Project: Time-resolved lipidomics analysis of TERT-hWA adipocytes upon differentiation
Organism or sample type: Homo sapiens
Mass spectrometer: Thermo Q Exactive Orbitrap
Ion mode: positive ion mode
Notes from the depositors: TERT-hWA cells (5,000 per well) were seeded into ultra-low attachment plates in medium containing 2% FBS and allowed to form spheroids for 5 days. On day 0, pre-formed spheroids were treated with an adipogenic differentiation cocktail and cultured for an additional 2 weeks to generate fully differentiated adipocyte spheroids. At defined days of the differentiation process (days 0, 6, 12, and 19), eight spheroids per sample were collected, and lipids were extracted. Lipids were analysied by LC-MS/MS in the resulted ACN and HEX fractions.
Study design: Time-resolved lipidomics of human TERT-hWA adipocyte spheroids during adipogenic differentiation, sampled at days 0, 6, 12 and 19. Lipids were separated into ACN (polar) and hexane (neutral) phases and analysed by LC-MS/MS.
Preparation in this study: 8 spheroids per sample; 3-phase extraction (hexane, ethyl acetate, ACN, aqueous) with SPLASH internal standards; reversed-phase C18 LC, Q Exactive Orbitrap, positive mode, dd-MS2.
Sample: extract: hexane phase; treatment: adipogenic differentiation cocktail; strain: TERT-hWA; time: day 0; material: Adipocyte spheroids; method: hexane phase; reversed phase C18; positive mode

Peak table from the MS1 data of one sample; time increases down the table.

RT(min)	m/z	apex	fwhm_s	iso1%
19.34	538.164	4.9e4	120	-
19.34	438.349	4.7e4	27	-
19.38	950.805	1.1e5	16	-
19.38	955.758	1.0e5	13	81
19.38	886.769	7.0e4	765	-
19.43	787.842	5.2e4	275	-
19.43	806.723	4.4e4	24	-
19.43	330.264	4.3e4	24	-
19.47	923.787	1.1e5	24	-
19.47	928.746	7.4e4	24	-
19.47	943.716	4.6e4	13	-
19.47	300.181	4.5e4	19	-
19.47	304.212	4.2e4	19	-
19.51	402.825	6.0e4	436	-
19.51	295.943	5.0e4	144	-
19.56	352.984	6.1e4	342	-
19.56	309.284	5.6e4	98	-
19.56	455.314	5.0e4	53	-
19.60	974.816	9.5e4	74	-
19.60	286.202	5.0e4	40	-
19.60	316.212	4.7e4	35	-
19.65	705.583	2.2e5	21	49
19.65	700.628	2.1e5	21	49
19.65	901.726	1.1e5	35	60
19.65	896.765	9.6e4	19	72
19.65	919.714	7.3e4	19	-
19.65	495.835	4.9e4	58	-
19.65	279.180	4.5e4	104	-
19.65	338.232	4.3e4	21	-
19.69	903.741	2.0e5	27	-
19.69	900.797	6.9e4	27	-
19.69	353.157	4.4e4	29	-
19.73	723.664	1.5e5	16	45
19.73	820.740	1.4e5	56	-
19.73	332.916	5.7e4	425	-
19.73	1032.773	5.0e4	96	-
19.73	377.269	4.6e4	40	-
19.73	315.150	4.6e4	24	-
19.73	674.775	4.3e4	32	-
19.73	271.227	4.0e4	24	-
19.78	846.756	1.7e5	35	63
19.78	851.711	1.4e5	32	56
19.78	825.696	1.0e5	37	-
19.78	728.619	8.7e4	13	-
19.78	285.243	5.0e4	149	-
19.78	301.163	4.5e4	24	-
19.78	267.232	4.4e4	43	-
19.82	877.727	2.0e5	27	67
19.82	948.803	1.6e5	21	65
19.82	953.759	1.4e5	21	92
19.82	446.888	8.6e4	914	-
19.82	820.779	6.1e4	575	-
19.82	300.114	4.4e4	24	-
19.87	768.709	1.5e5	19	44
19.87	773.664	8.6e4	27	-
19.87	799.679	7.9e4	24	-
19.87	893.699	6.8e4	24	-
19.87	604.791	5.1e4	128	-
19.87	672.778	4.7e4	32	-
19.91	826.699	5.3e4	24	-
19.96	794.724	1.2e5	32	61
19.96	271.033	7.2e4	192	-
19.96	327.382	5.1e4	50	-
19.96	833.243	5.0e4	24	-
19.96	563.371	4.8e4	58	-
20.00	922.787	2.3e5	16	61
20.00	927.742	1.6e5	16	-
20.00	828.811	1.6e5	685	-
20.00	383.169	5.6e4	93	-
20.00	625.850	5.0e4	64	-
20.00	606.788	4.7e4	35	-
20.00	555.177	4.4e4	27	-
20.04	499.905	8.9e4	809	-
20.04	278.269	5.3e4	540	-
20.04	304.212	4.8e4	37	-
20.09	376.060	5.4e4	21	-
20.09	464.294	5.3e4	66	-
20.09	252.217	4.1e4	27	-
20.13	731.598	1.3e5	13	-
20.13	732.601	1.0e5	16	-
20.13	367.173	6.5e4	422	-
20.13	283.226	5.9e4	497	-
20.13	352.103	5.5e4	37	-
20.13	285.243	5.0e4	21	-
20.13	283.175	4.6e4	32	-
20.13	405.264	3.9e4	19	-
20.18	813.695	7.1e4	24	-
20.18	513.372	6.2e4	187	-
20.18	865.727	6.2e4	19	-
20.18	462.147	5.6e4	64	-
20.22	815.784	1.8e5	13	54
20.22	971.747	1.1e5	21	-
20.22	821.743	8.6e4	50	-
20.22	353.157	4.8e4	29	-
20.22	379.253	4.6e4	43	-
20.27	1128.804	1.3e5	24	93
20.27	860.771	9.7e4	29	64
20.27	839.711	8.2e4	27	-
20.27	737.554	5.6e4	19	-
20.27	563.822	4.3e4	66	-
20.31	420.260	5.1e4	109	-
20.31	594.602	4.6e4	19	-
20.31	276.181	4.5e4	48	-
20.31	391.258	4.2e4	21	-
20.36	714.619	1.6e5	13	-
20.36	945.732	1.5e5	21	83
20.40	782.724	1.4e5	21	53
20.40	787.680	7.4e4	32	-
20.40	326.269	6.2e4	345	-
20.40	538.164	5.6e4	40	-
20.40	448.351	5.3e4	51	-
20.40	383.169	4.5e4	13	-
20.44	808.740	1.1e5	40	-
20.44	293.136	6.2e4	195	-
20.49	283.116	7.7e4	200	-
20.49	330.170	6.3e4	152	-
20.49	613.183	5.2e4	32	-
20.49	377.269	4.6e4	19	-
20.53	921.731	1.3e5	13	-
20.53	337.235	6.5e4	439	-
20.58	272.259	5.1e4	90	-
20.62	359.241	1.7e5	551	-
20.62	567.893	7.6e4	746	-
20.62	855.733	6.3e4	27	-
20.62	272.222	5.6e4	444	-
20.62	300.181	5.5e4	45	-
20.67	970.727	2.1e5	16	52
20.67	324.275	1.8e5	873	-
20.67	1106.705	1.0e5	14	-
20.67	870.823	1.0e5	14	-
20.67	274.171	7.7e4	355	-
20.67	368.292	7.6e4	168	-
20.67	290.196	7.1e4	626	-
20.67	388.254	7.0e4	64	-
20.67	310.913	6.8e4	765	-
20.67	355.282	6.3e4	59	-
20.67	301.163	6.2e4	24	-
20.67	646.460	6.1e4	13	-
20.67	375.214	5.4e4	82	-
20.67	271.227	5.4e4	46	-
20.67	316.175	5.3e4	436	-
20.67	480.158	5.3e4	264	-
20.67	702.537	5.0e4	48	-
20.71	892.713	1.4e5	16	72
20.71	933.847	1.4e5	14	-
20.71	1038.716	1.3e5	14	78
20.71	899.839	8.1e4	11	-
20.71	514.876	6.1e4	677	-
20.71	787.842	6.1e4	305	-
20.71	377.327	6.0e4	492	-
20.71	276.217	5.5e4	133	-
20.76	1186.879	1.2e5	22	90
20.76	828.715	1.0e5	24	-
20.76	306.243	8.5e4	945	-
20.76	464.294	7.5e4	131	-
20.76	320.243	6.3e4	72	-
20.80	895.715	1.5e5	32	46
20.80	261.131	7.4e4	731	-
20.80	295.942	5.7e4	16	-
20.80	315.150	5.1e4	51	-
20.85	854.729	2.2e5	38	-
20.85	713.558	1.3e5	16	-
20.85	402.358	5.4e4	72	-
20.85	283.175	5.4e4	94	-
20.89	1055.902	1.0e5	11	-
20.89	690.619	7.8e4	16	-
20.89	369.352	7.1e4	11	-
20.89	938.817	6.8e4	14	-
20.94	869.700	7.2e4	19	-
20.94	429.319	5.7e4	171	-
20.98	888.803	2.2e5	38	71
20.98	827.711	1.6e5	27	-
20.98	801.695	1.5e5	16	52
20.98	694.833	1.0e5	1035	-
21.03	893.758	9.8e4	30	73
21.03	402.825	5.6e4	24	-
21.03	400.298	5.6e4	27	-
21.07	951.821	1.1e5	11	-
21.07	777.813	6.2e4	80	-
21.07	301.163	5.2e4	24	-
21.07	399.200	4.9e4	22	-
21.12	867.742	2.0e5	29	50
21.12	978.849	5.6e4	16	-
21.16	820.778	6.7e4	99	-
21.16	288.217	5.3e4	83	-
21.21	481.285	5.8e4	80	-
21.21	883.717	5.5e4	16	-
21.25	770.852	2.1e5	958	-
21.25	268.176	6.3e4	687	-
21.25	399.179	5.0e4	21	-
21.30	841.727	1.4e5	24	54
21.30	257.136	8.8e4	473	-
21.30	544.892	6.1e4	29	-
21.30	394.301	5.8e4	37	-
21.30	383.169	5.4e4	29	-
21.30	456.230	5.3e4	64	-
21.34	276.217	6.5e4	19	-
21.34	277.178	5.3e4	29	-
21.38	838.780	5.7e4	21	-
21.43	957.790	1.8e5	19	66
21.43	279.180	5.2e4	69	-
21.47	986.912	1.2e5	16	-
21.47	431.918	1.2e5	959	-
21.47	762.821	8.6e4	882	-
21.47	914.819	6.8e4	32	-
21.47	601.472	5.5e4	29	-
21.47	329.231	4.9e4	24	-
21.47	297.279	4.6e4	16	-
21.52	815.711	8.9e4	40	-
21.52	315.178	7.4e4	516	-
21.52	334.332	5.3e4	88	-
21.56	760.823	2.2e5	938	-
21.56	931.774	2.1e5	21	70
21.56	947.748	7.0e4	11	-
21.61	845.799	6.6e4	48	-
21.61	495.835	6.1e4	27	-
21.61	316.212	5.5e4	61	-
21.61	258.170	5.5e4	75	-
21.61	400.298	5.4e4	61	-
21.61	315.150	4.6e4	35	-
21.65	960.896	7.2e4	16	-
21.65	255.121	5.9e4	307	-
21.65	353.157	5.5e4	91	-
21.65	335.175	4.9e4	24	-
21.69	462.147	6.7e4	102	-
21.74	896.800	1.1e5	141	-
21.74	352.248	9.1e4	326	-
21.74	287.962	5.1e4	21	-
21.78	355.282	5.6e4	35	-
21.83	269.074	6.4e4	88	-
21.83	429.320	5.5e4	69	-
21.83	311.220	5.4e4	19	-
21.83	646.460	5.4e4	72	-
21.83	279.121	5.3e4	75	-
21.83	301.163	4.9e4	24	-
21.87	563.371	6.1e4	27	-
21.87	337.163	5.2e4	43	-
21.92	394.301	5.1e4	13	-
21.92	399.250	4.6e4	27	-
21.92	319.285	4.6e4	16	-
21.96	933.790	1.6e5	19	70
21.96	916.834	1.5e5	24	59
21.96	921.790	6.1e4	13	-
21.96	310.201	6.1e4	24	-
21.96	538.164	5.6e4	128	-
22.00	383.169	6.4e4	45	-
22.00	317.136	6.0e4	77	-
22.00	293.136	5.9e4	94	-
22.00	562.521	5.7e4	21	-
22.00	276.181	5.1e4	42	-
22.00	520.437	4.7e4	19	-
22.05	283.116	8.4e4	107	-
22.05	638.657	6.8e4	99	-
22.05	399.178	5.7e4	32	-
22.05	300.181	4.8e4	48	-
22.09	845.701	7.3e4	13	-
22.09	399.200	4.9e4	53	-
22.09	1042.799	4.9e4	19	-
22.14	895.773	2.1e5	19	48
22.14	560.424	6.7e4	213	-
22.14	613.184	5.5e4	22	-
22.14	297.279	4.9e4	29	-
22.18	954.846	1.3e5	61	57
22.18	311.221	5.3e4	24	-
22.18	392.229	5.0e4	43	-
22.22	271.033	7.6e4	88	-
22.22	278.269	5.8e4	99	-
22.22	352.233	5.2e4	40	-
22.27	305.252	7.8e4	323	-
22.27	343.173	7.2e4	312	-
22.27	513.372	7.2e4	83	-
22.27	374.327	5.1e4	48	-
22.32	283.152	9.6e4	430	-
22.32	465.378	8.6e4	291	-
22.32	456.230	5.0e4	13	-
22.32	338.232	4.7e4	22	-
22.36	869.758	1.8e5	16	61
22.36	397.184	6.8e4	91	-
22.36	309.168	6.8e4	484	-
22.36	604.791	6.6e4	283	-
22.36	386.233	4.5e4	16	-
22.41	935.805	1.2e5	13	-
22.41	366.264	9.4e4	240	-
22.41	394.301	6.3e4	13	-
22.41	514.876	5.8e4	110	-
22.45	548.829	1.3e5	820	-
22.45	974.814	6.5e4	72	-
22.45	332.916	5.5e4	64	-
22.45	381.341	5.0e4	37	-
22.50	454.294	6.4e4	22	-
22.50	285.243	5.5e4	80	-
22.54	546.832	2.2e5	967	-
22.54	614.820	1.9e5	951	-
22.54	363.930	1.2e5	815	-
22.54	349.237	5.8e4	62	-
22.54	594.603	5.1e4	56	-
22.58	342.869	2.3e5	1101	-
22.58	369.383	2.2e5	16	-
22.58	314.269	2.1e5	732	-
22.58	319.225	2.0e5	764	-
22.58	433.332	1.6e5	635	-
22.58	268.212	1.4e5	798	-
22.58	264.929	1.0e5	853	-
22.58	286.238	9.3e4	814	-
22.58	470.812	8.4e4	620	-
22.58	556.944	7.9e4	219	-
22.58	495.834	7.6e4	609	-
22.58	369.299	7.5e4	54	-
22.58	321.241	7.4e4	142	-
22.58	626.213	7.2e4	131	-
22.58	672.526	6.9e4	160	-
22.58	389.269	6.6e4	38	-
22.58	380.228	6.5e4	16	-
22.58	402.358	6.3e4	296	-
22.58	391.311	6.3e4	38	-
22.58	413.324	5.6e4	13	-
22.58	330.264	5.1e4	29	-
22.58	286.274	5.0e4	24	-
22.63	287.274	2.3e5	16	-
22.63	658.652	2.3e5	13	-
22.63	490.870	2.2e5	946	-
22.63	838.787	2.2e5	19	60
22.63	363.172	2.2e5	854	-
22.63	259.242	2.1e5	16	-
22.63	459.303	2.0e5	716	-
22.63	273.258	1.8e5	16	-
22.63	386.152	1.8e5	857	-
22.63	583.880	1.7e5	862	-
22.63	313.289	1.5e5	13	-
22.63	626.845	1.5e5	1059	-
22.63	285.258	1.5e5	13	-
22.63	1025.990	1.5e5	13	-
22.63	679.628	1.4e5	24	-
22.63	344.105	1.3e5	1154	-
22.63	429.409	1.2e5	13	-
22.63	448.351	1.1e5	689	-
22.63	458.383	1.0e5	19	-
22.63	422.290	1.0e5	852	-
22.63	470.436	8.9e4	13	-
22.63	536.804	8.2e4	346	-
22.63	563.371	7.3e4	614	-
22.63	286.202	6.6e4	128	-
22.63	319.285	5.8e4	24	-
22.63	267.232	5.7e4	83	-
22.63	322.295	5.1e4	32	-
22.63	400.903	5.0e4	51	-
22.67	403.233	2.3e5	716	-
22.67	437.876	2.0e5	439	-
22.67	480.841	1.6e5	381	-
22.67	558.858	1.6e5	1150	-
22.67	750.795	1.4e5	968	-
22.67	271.242	8.4e4	11	-
22.67	341.094	6.1e4	153	-
22.67	298.246	5.8e4	22	-
22.67	384.347	5.0e4	75	-
22.72	515.893	1.9e5	809	-
22.72	344.866	1.4e5	710	-
22.72	641.839	1.2e5	839	-
22.72	719.855	8.8e4	651	-
22.72	391.258	8.3e4	667	-
22.72	932.859	8.2e4	30	-
22.72	538.800	6.4e4	67	-
22.72	886.769	6.2e4	96	-
22.72	276.217	5.7e4	62	-
22.76	838.839	1.6e5	869	-
22.76	777.813	7.2e4	107	-
22.76	335.175	6.7e4	29	-
22.76	774.274	6.4e4	147	-
22.76	290.196	6.4e4	200	-
22.76	460.306	6.0e4	70	-
22.76	606.788	6.0e4	72	-
22.76	399.250	6.0e4	35	-
22.76	300.254	5.9e4	19	-
22.76	272.222	5.7e4	201	-
22.81	828.811	1.3e5	312	-
22.81	305.246	7.1e4	123	-
22.85	682.807	1.3e5	948	-
22.85	385.154	5.7e4	16	-
22.90	393.298	2.2e5	48	31
22.90	297.279	6.0e4	142	-
22.94	383.331	1.4e5	78	-
22.94	896.799	1.1e5	259	-
22.94	263.082	1.1e5	479	-
22.94	899.747	1.1e5	13	59
22.94	454.294	6.3e4	27	-
22.94	563.822	6.3e4	64	-
22.94	455.314	5.0e4	24	-
22.99	560.424	8.0e4	460	-
22.99	442.302	7.9e4	394	-
22.99	956.865	6.7e4	16	-
22.99	702.537	5.3e4	16	-
22.99	478.928	4.8e4	32	-
23.03	923.810	5.7e4	21	-
23.03	288.217	5.5e4	16	-
23.03	708.513	5.1e4	40	-
23.08	918.850	1.2e5	21	62
23.08	391.108	7.8e4	376	-
23.08	820.779	5.5e4	43	-
23.08	353.194	5.2e4	19	-
23.12	462.147	7.3e4	165	-
